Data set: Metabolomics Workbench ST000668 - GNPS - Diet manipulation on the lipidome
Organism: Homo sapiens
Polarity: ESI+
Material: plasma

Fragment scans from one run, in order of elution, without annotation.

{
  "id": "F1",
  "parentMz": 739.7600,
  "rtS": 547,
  "peaks": [[59.0621, 7], [88.1125, 6], [264.2670, 6], [317.2111, 6], [369.3502, 27], [413.2635, 24], [440.3832, 5], [467.4073, 7], [468.4095, 10], [646.6447, 24], [647.4618, 8], [674.6368, 81], [685.5509, 79], [685.6108, 14], [722.5002, 4], [722.6181, 27], [722.7115, 100], [739.7593, 8]]
}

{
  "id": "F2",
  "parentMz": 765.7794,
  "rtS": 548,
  "peaks": [[102.1284, 18], [264.2690, 5], [317.2070, 5], [369.3492, 23], [413.2635, 27], [439.3745, 5], [440.3796, 7], [468.4110, 12], [646.6422, 36], [647.4546, 10], [671.5728, 5], [674.6396, 82], [685.5477, 87], [685.6136, 20], [705.4860, 5], [722.4922, 9], [722.6151, 27], [722.7090, 100], [739.5746, 5], [739.6241, 31], [739.7567, 12], [765.7750, 26]]
}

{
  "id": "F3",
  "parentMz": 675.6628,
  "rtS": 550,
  "peaks": [[360.3518, 22], [478.3876, 6], [640.6274, 100], [675.6578, 16]]
}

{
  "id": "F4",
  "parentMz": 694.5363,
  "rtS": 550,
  "peaks": [[360.3513, 24], [579.5343, 9], [640.6276, 100], [675.6534, 18]]
}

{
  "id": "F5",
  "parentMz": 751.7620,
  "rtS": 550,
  "peaks": [[88.1121, 8], [360.3511, 18], [579.5310, 18], [640.6255, 100], [675.6554, 18], [751.7639, 14]]
}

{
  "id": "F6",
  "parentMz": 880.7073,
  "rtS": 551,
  "peaks": [[184.0721, 28], [413.2667, 4], [640.6262, 8], [675.6550, 2], [751.7617, 2], [782.5665, 11], [803.5435, 2], [803.6779, 4], [808.5817, 17], [812.6090, 25], [843.7282, 37], [880.7123, 100]]
}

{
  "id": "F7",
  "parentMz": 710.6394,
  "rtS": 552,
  "peaks": [[369.3509, 19], [411.3466, 4], [640.6270, 4], [680.6197, 100], [684.6130, 9], [710.6364, 22]]
}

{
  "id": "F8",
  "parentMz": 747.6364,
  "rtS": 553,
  "peaks": [[59.0628, 33], [343.2206, 4], [369.3511, 27], [370.3528, 15], [680.6209, 20], [710.6414, 10], [711.5659, 93], [717.6340, 4], [735.5696, 37], [735.6443, 45], [747.6367, 100]]
}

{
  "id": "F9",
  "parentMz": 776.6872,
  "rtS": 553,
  "peaks": [[88.1127, 35], [184.0722, 6], [369.3494, 15], [370.3536, 4], [680.6193, 16], [711.5650, 68], [735.5709, 31], [735.6459, 30], [747.6364, 100], [771.5696, 7], [771.6298, 20], [776.6886, 61]]
}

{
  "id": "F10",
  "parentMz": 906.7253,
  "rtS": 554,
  "peaks": [[184.0726, 31], [711.5640, 10], [735.5685, 5], [735.6407, 5], [747.6340, 17], [776.6821, 15], [786.5975, 100], [906.7280, 48]]
}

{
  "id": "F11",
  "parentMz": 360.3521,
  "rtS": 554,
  "peaks": [[57.0727, 17], [57.0857, 10], [61.0585, 7], [71.0853, 7], [85.0985, 3], [99.1304, 2], [136.1234, 3], [149.0223, 35], [149.0386, 7], [163.0751, 25], [299.2951, 2], [360.3499, 100]]
}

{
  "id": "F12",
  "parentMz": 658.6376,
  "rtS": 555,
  "peaks": [[360.3506, 22], [369.3504, 40], [515.4097, 5], [640.6268, 100], [647.4529, 9], [647.5741, 29]]
}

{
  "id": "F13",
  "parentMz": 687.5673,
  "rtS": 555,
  "peaks": [[264.2667, 9], [319.2233, 5], [360.3509, 6], [367.3347, 2], [369.3495, 26], [628.6329, 2], [640.6260, 48], [646.6458, 21], [647.4564, 3], [647.5728, 11], [664.6455, 45], [687.5652, 100]]
}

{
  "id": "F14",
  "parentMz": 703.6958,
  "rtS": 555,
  "peaks": [[319.2230, 5], [369.3496, 7], [640.6250, 19], [646.6489, 8], [647.5742, 4], [664.6447, 18], [687.5658, 75], [703.6945, 100]]
}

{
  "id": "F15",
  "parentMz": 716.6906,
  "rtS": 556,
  "peaks": [[59.0627, 30], [303.2311, 4], [367.3358, 4], [369.3510, 100], [640.6281, 5], [671.5743, 19], [687.5651, 17], [703.6910, 36], [706.6104, 12], [716.6901, 36]]
}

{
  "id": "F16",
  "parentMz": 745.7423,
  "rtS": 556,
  "peaks": [[88.1131, 43], [184.0725, 10], [367.3357, 5], [369.3513, 100], [660.6606, 5], [671.5729, 25], [678.6731, 5], [687.5633, 17], [703.5579, 8], [703.6971, 33], [706.6098, 11], [716.5764, 5], [716.6304, 4], [716.6902, 54], [723.6376, 60], [734.5504, 5], [734.6413, 87], [745.7342, 26]]
}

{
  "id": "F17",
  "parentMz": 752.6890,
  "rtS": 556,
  "peaks": [[88.1124, 39], [184.0725, 10], [367.3357, 8], [369.3493, 100], [640.6307, 7], [671.5739, 31], [687.5596, 19], [703.5512, 5], [703.5737, 7], [703.6906, 35], [706.6162, 7], [716.6273, 9], [716.6900, 69], [723.6382, 82], [734.5572, 14], [734.6431, 100], [734.7182, 6], [745.5380, 6], [745.5919, 10], [745.6946, 15], [745.7429, 34], [752.6823, 55]]
}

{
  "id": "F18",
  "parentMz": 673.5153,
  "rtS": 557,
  "peaks": [[121.1037, 7], [135.1158, 6], [136.1190, 5], [147.1149, 7], [148.1182, 5], [149.1312, 5], [161.1299, 11], [179.1766, 5], [189.1633, 4], [203.1816, 5], [287.2727, 5], [303.2283, 7], [304.2350, 9], [358.3339, 17], [368.3318, 9], [369.3499, 25], [370.3563, 63], [371.3578, 51], [638.6140, 100], [639.6309, 7], [673.5206, 8]]
}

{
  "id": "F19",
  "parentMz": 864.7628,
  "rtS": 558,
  "peaks": [[261.2216, 5], [311.2220, 5], [369.3509, 56], [551.5010, 15], [573.4852, 18], [581.5422, 4], [681.6237, 64], [696.5934, 100], [829.7271, 35], [864.7618, 31]]
}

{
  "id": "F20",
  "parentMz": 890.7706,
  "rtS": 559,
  "peaks": [[261.2213, 7], [573.4873, 18], [577.5188, 19], [599.5034, 22], [696.5945, 5], [829.7261, 5], [837.7330, 6], [855.7438, 100], [864.7613, 4], [890.7808, 46]]
}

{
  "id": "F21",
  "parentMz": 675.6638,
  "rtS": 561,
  "peaks": [[360.3512, 49], [640.6248, 100], [642.2783, 6], [658.6370, 4], [675.6633, 20]]
}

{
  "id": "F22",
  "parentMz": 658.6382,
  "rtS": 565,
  "peaks": [[147.1151, 5], [161.1316, 8], [233.2246, 4], [279.2312, 11], [360.3485, 7], [369.3504, 100], [536.4338, 14], [640.6228, 24], [647.4500, 5], [647.5739, 97]]
}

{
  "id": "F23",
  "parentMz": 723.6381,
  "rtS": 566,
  "peaks": [[59.0623, 20], [680.6168, 100], [703.5627, 9], [703.6944, 13], [716.6858, 8], [723.6326, 45]]
}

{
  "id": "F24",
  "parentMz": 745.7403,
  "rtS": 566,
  "peaks": [[680.6172, 100], [703.5680, 8], [703.6912, 13], [716.6799, 7], [723.6363, 57]]
}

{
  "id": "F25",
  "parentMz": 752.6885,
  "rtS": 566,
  "peaks": [[88.1126, 18], [369.3491, 5], [680.6174, 100], [703.5482, 9], [703.6941, 11], [716.6934, 6], [723.6328, 59], [745.6154, 16], [752.6830, 37]]
}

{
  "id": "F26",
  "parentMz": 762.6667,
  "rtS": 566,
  "peaks": [[184.0723, 14], [465.3969, 5], [680.6169, 100], [703.5510, 7], [703.6891, 11], [716.6895, 7], [723.6354, 58], [745.6204, 16], [752.6835, 40], [762.6579, 21]]
}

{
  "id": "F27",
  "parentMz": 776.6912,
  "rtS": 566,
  "peaks": [[184.0722, 21], [463.3751, 4], [465.3919, 6], [575.4941, 4], [680.6177, 90], [703.5653, 9], [703.6925, 11], [716.6909, 4], [723.6365, 53], [745.6141, 8], [752.6833, 39], [762.5936, 100], [762.6543, 29]]
}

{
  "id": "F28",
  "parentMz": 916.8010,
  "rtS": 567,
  "peaks": [[184.0724, 7], [261.2214, 4], [575.5044, 5], [577.5162, 5], [597.4917, 4], [599.5026, 22], [603.5342, 13], [680.6191, 57], [703.5630, 10], [703.6899, 7], [716.6920, 5], [723.6384, 38], [745.6221, 13], [752.6829, 26], [762.5959, 53], [762.6553, 22], [776.6746, 27], [881.7548, 100], [916.7930, 93]]
}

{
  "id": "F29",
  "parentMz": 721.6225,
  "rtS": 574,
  "peaks": [[59.0623, 19], [184.0717, 5], [369.3513, 13], [411.3464, 6], [439.3763, 29], [467.4097, 9], [495.4377, 8], [523.4688, 6], [551.5031, 17], [656.5999, 4], [685.5497, 44], [712.6415, 52], [717.5952, 68], [717.6910, 5], [721.6200, 100]]
}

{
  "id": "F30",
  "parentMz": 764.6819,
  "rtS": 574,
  "peaks": [[102.1278, 2], [369.3493, 2], [439.3777, 5], [465.3907, 14], [467.4071, 19], [491.4065, 10], [493.4233, 10], [495.4401, 2], [519.4389, 12], [521.4553, 6], [547.4697, 17], [549.4871, 2], [551.5011, 3], [575.5008, 12], [579.5328, 2], [685.5507, 10], [712.6452, 14], [717.5952, 20], [721.4730, 4], [721.5007, 2], [721.6202, 44], [764.6746, 100]]
}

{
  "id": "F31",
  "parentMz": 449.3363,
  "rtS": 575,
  "peaks": [[59.0621, 55], [149.0223, 85], [167.0343, 16], [191.0682, 8], [209.0798, 9], [279.1572, 11], [301.1422, 12], [391.2835, 25], [413.2643, 100], [449.3367, 10]]
}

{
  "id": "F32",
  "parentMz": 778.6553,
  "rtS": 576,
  "peaks": [[184.0722, 34], [478.3849, 6], [579.5334, 12], [738.6595, 11], [743.6178, 8], [758.5657, 100], [778.6544, 11]]
}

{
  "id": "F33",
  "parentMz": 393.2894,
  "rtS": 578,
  "peaks": [[130.1593, 42], [145.1019, 5], [149.0214, 70], [150.0248, 53], [151.0255, 16], [167.0325, 11], [168.0337, 5], [169.0381, 7], [383.3320, 100], [393.2898, 20]]
}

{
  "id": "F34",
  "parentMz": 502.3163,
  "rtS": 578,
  "peaks": [[88.1134, 19], [130.1596, 8], [149.0227, 100], [150.0266, 21], [151.0272, 10], [157.1067, 8], [167.0341, 22], [191.0696, 6], [209.0828, 9], [210.0799, 5], [279.1512, 10], [280.1727, 4], [383.3268, 66], [391.2800, 26], [393.2823, 10], [436.3370, 50], [502.3120, 19]]
}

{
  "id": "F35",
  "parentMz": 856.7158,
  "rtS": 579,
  "peaks": [[184.0726, 24], [519.4412, 4], [543.4409, 4], [601.5159, 4], [760.5776, 23], [769.6266, 15], [784.5786, 34], [786.5961, 100], [823.6723, 6], [840.7024, 60], [856.7142, 86]]
}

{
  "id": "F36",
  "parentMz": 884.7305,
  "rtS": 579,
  "peaks": [[184.0722, 22], [573.4848, 7], [575.5019, 6], [597.4841, 4], [760.5806, 17], [769.6289, 7], [784.5851, 18], [786.5959, 65], [840.6959, 41], [856.7094, 100], [884.7328, 25]]
}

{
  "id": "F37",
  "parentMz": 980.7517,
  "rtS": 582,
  "peaks": [[291.2313, 10], [655.4901, 9], [787.6002, 8], [790.6871, 36], [795.6439, 100], [963.7264, 93], [980.7510, 29]]
}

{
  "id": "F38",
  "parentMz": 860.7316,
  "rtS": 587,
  "peaks": [[549.4852, 14], [551.5005, 7], [816.7018, 15], [821.6589, 100], [860.7276, 33]]
}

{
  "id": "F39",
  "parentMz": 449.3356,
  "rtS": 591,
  "peaks": [[59.0624, 7], [149.0230, 100], [167.0334, 11], [279.1579, 5], [391.2834, 15]]
}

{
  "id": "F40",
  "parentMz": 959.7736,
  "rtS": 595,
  "peaks": [[59.0622, 4], [597.4850, 22], [599.5005, 19], [877.7237, 17], [894.7491, 90], [909.7585, 100], [959.7830, 34]]
}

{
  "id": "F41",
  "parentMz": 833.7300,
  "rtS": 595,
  "peaks": [[59.0615, 17], [184.0724, 10], [533.4500, 8], [535.4703, 8], [559.4681, 7], [573.4842, 9], [575.4958, 7], [601.5149, 8], [812.7727, 5], [830.7150, 100], [830.7854, 11], [833.7265, 42]]
}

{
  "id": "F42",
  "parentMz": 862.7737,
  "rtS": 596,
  "peaks": [[88.1125, 5], [549.4863, 9], [551.5003, 52], [575.4995, 34], [577.5163, 9], [603.5338, 6], [830.7152, 51], [833.7275, 22], [845.7142, 10], [859.7441, 100]]
}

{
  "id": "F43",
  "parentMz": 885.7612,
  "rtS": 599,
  "peaks": [[59.0629, 12], [571.4698, 5], [573.4848, 58], [575.5005, 11], [597.4842, 7], [599.4998, 35], [853.7217, 18], [870.7495, 100]]
}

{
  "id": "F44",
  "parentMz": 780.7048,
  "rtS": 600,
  "peaks": [[146.9865, 3], [481.4236, 19], [493.4261, 2], [495.4352, 2], [507.4484, 18], [509.4476, 18], [521.4494, 15], [523.4574, 7], [535.4586, 5], [537.4999, 3], [549.5043, 2], [563.5062, 33], [577.5125, 3], [597.4725, 3], [721.4698, 4], [745.6158, 4], [780.7001, 100]]
}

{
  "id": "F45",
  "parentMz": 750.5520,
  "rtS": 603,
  "peaks": [[88.1122, 12], [317.2071, 20], [369.3548, 27], [370.3593, 11], [663.4385, 7], [663.5725, 6], [685.1942, 6], [685.4302, 4], [685.5575, 100], [750.5552, 32]]
}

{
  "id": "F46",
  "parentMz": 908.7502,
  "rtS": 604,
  "peaks": [[597.4849, 20], [599.5013, 100], [601.5159, 23], [879.7399, 22], [896.7667, 47], [908.7635, 22]]
}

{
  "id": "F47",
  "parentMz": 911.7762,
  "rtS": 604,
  "peaks": [[59.0629, 14], [587.5009, 3], [597.4833, 10], [599.5010, 46], [601.5149, 10], [611.4991, 3], [861.7244, 2], [879.7411, 13], [890.8324, 3], [896.7650, 31], [908.7617, 32], [908.8320, 3], [911.7781, 100]]
}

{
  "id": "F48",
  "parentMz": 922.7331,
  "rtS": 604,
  "peaks": [[576.5034, 5], [577.5080, 4], [597.4854, 6], [599.5001, 27], [600.5054, 6], [601.5107, 15], [625.5098, 7], [879.7426, 9], [896.7676, 19], [905.7483, 10], [908.7640, 23], [911.7765, 100]]
}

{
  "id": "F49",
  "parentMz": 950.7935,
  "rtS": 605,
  "peaks": [[911.7800, 7], [922.7743, 29], [925.7220, 100], [925.7946, 18], [940.8266, 79], [950.7923, 21]]
}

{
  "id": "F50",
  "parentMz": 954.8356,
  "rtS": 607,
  "peaks": [[102.1283, 4], [901.7206, 100], [937.7927, 83], [954.8398, 22]]
}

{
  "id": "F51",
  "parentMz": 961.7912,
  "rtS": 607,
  "peaks": [[59.0626, 9], [876.7043, 4], [901.7193, 100], [937.7914, 83], [954.7456, 19], [954.8373, 46], [961.7931, 81]]
}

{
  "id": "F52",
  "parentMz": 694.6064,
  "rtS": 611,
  "peaks": [[149.1349, 6], [151.0764, 4], [153.0894, 11], [187.1127, 5], [457.3626, 9], [579.5294, 100], [677.5768, 6], [694.6135, 51]]
}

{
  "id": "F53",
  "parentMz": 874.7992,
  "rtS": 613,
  "peaks": [[573.4847, 7], [574.4886, 25], [575.4971, 58], [576.5032, 96], [577.5060, 100], [578.5189, 7], [579.5224, 7], [599.5013, 16], [600.5042, 59], [601.5081, 73], [602.5198, 20], [603.5227, 26], [808.7338, 6], [839.7355, 6], [851.7037, 52], [857.7466, 74], [871.9648, 6]]
}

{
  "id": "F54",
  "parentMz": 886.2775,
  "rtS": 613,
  "peaks": [[573.4797, 5], [574.4871, 20], [575.4965, 45], [576.5043, 89], [577.5068, 100], [578.5189, 5], [579.5231, 5], [581.8311, 17], [599.4989, 13], [600.5029, 48], [601.5084, 61], [602.5197, 15], [603.5200, 22], [613.8885, 9], [857.7447, 24], [874.7723, 53]]
}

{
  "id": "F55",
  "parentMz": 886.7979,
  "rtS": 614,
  "peaks": [[564.5051, 5], [573.4822, 6], [574.4881, 14], [575.4998, 45], [576.5027, 71], [577.5069, 89], [581.8328, 100], [582.8378, 15], [587.4993, 7], [588.5033, 6], [589.5124, 14], [599.5003, 14], [600.5044, 41], [601.5054, 60], [602.5239, 13], [603.5227, 19], [612.8858, 5], [613.8888, 49], [614.8913, 11], [857.7499, 26], [868.8320, 9], [874.7690, 70]]
}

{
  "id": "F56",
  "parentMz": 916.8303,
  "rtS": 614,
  "peaks": [[88.1131, 18], [313.2723, 4], [549.4857, 5], [575.5013, 45], [577.5154, 17], [597.4838, 10], [599.5008, 20], [601.5157, 9], [603.5309, 7], [605.5449, 6], [623.5002, 17], [879.7327, 13], [896.7670, 100], [916.8234, 76]]
}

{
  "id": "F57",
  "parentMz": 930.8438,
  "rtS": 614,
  "peaks": [[102.1286, 6], [601.5154, 11], [623.4976, 4], [625.5148, 5], [922.7769, 26], [927.7367, 100], [930.8394, 16]]
}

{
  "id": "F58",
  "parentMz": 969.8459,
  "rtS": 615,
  "peaks": [[88.1129, 20], [601.5157, 6], [625.5173, 5], [927.7372, 6], [939.7604, 12], [942.8411, 65], [946.7803, 45], [956.8572, 100]]
}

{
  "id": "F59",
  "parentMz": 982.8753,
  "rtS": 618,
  "peaks": [[102.1285, 10], [877.7208, 18], [939.8066, 100], [982.8714, 54]]
}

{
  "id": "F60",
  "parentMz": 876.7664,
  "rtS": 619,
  "peaks": [[537.4837, 5], [561.4846, 6], [575.4990, 10], [576.5020, 16], [577.5083, 22], [578.5149, 15], [579.5195, 14], [601.5107, 6], [602.5162, 14], [603.5209, 15], [834.7489, 27], [859.7542, 9], [865.7211, 100]]
}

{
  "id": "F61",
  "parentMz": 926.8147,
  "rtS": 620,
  "peaks": [[601.5123, 1], [602.5187, 2], [603.5244, 2], [626.5171, 2], [627.5215, 4], [628.5345, 1], [629.5374, 2], [653.5392, 1], [903.7352, 19], [909.7756, 5], [913.7921, 30], [926.8056, 100]]
}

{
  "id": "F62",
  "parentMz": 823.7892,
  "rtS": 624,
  "peaks": [[523.4684, 71], [524.4723, 52], [549.4844, 100], [550.4881, 80], [551.4990, 19], [552.5020, 15], [577.5153, 51], [578.5182, 44]]
}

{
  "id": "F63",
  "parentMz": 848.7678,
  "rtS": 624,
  "peaks": [[263.2353, 4], [313.2715, 5], [547.4679, 5], [549.4813, 90], [551.4968, 75], [575.4963, 100], [577.0656, 7], [577.5114, 59], [603.5289, 42], [831.7364, 13], [846.0477, 6], [848.7597, 79]]
}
